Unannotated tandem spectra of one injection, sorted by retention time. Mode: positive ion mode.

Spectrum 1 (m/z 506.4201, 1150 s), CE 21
64.9773 90
116.1070 100
197.0970 65
296.6909 85
348.6759 89
363.3019 78
423.7378 73

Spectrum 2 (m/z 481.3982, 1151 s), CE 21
106.0638 6
133.9538 5
135.1195 6
213.2458 7
318.7929 23
336.8039 9
363.7899 100
381.7993 33
412.2165 6
422.8395 73
469.9753 6

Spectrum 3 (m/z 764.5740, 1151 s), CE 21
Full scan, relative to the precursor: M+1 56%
102.1276 100
764.5740 37

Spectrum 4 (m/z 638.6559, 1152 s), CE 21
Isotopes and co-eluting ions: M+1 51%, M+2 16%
95.0598 15
102.1277 100
103.1311 14
107.1227 14
199.9211 15
219.7981 14
520.9230 19
566.5685 16

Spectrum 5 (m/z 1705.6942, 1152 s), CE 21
186.2641 100
210.1266 74
213.7595 92
232.4003 82
323.8016 87
329.2541 93
360.8315 95
436.3872 88
634.9007 86
761.8777 88
1075.7025 89
1297.1055 92

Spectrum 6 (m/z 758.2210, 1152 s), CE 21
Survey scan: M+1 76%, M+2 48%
149.0449 9
203.0862 15
221.0850 4
225.0434 3
239.0959 3
281.0504 18
299.0617 32
341.0176 8
355.0703 14
359.0288 13
415.0367 13
429.0891 14
503.1072 13
758.2212 100

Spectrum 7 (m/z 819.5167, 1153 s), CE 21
89.8790 85
156.1745 96
179.1875 82
235.7454 81
273.9932 76
286.7800 100
295.3350 75
344.7531 89
344.8774 83
398.9776 90
399.3750 79
469.8157 81
508.3840 91
766.9016 94

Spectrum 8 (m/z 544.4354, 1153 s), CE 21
77.9219 69
95.9892 81
127.8811 81
155.1972 72
227.0835 100
338.9794 74
514.8445 86

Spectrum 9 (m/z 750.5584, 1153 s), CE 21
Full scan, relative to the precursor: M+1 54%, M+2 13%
88.1120 100
750.5582 58

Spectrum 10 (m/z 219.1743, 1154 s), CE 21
71.9263 2
78.9135 2
121.1383 2
219.1742 100

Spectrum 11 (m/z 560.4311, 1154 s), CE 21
71.0826 81
109.8979 72
126.1321 79
164.1325 70
170.1541 100
172.0632 69
297.7595 71
324.7235 63
404.1906 61

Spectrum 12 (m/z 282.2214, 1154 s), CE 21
52.9829 5
83.9155 4
129.0217 3
141.9869 4
150.1085 4
199.8871 4
222.0617 4
282.2217 100

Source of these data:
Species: Homo sapiens; human cytomegalovirus
Mass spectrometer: Thermo Orbitrap Exploris 240
Preparation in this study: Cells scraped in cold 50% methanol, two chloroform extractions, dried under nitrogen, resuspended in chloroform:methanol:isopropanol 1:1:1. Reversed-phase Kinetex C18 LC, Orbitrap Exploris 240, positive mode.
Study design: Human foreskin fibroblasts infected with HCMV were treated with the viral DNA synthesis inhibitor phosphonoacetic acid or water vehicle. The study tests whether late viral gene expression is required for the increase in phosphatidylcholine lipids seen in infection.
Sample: strain: primary human foreskin fibroblasts (HFF); method: positive mode, reversed phase C18; treatment: HCMV infection with vehicle (water); time: 72 hours post infection; material: cultured primary fibroblast cells
Dataset: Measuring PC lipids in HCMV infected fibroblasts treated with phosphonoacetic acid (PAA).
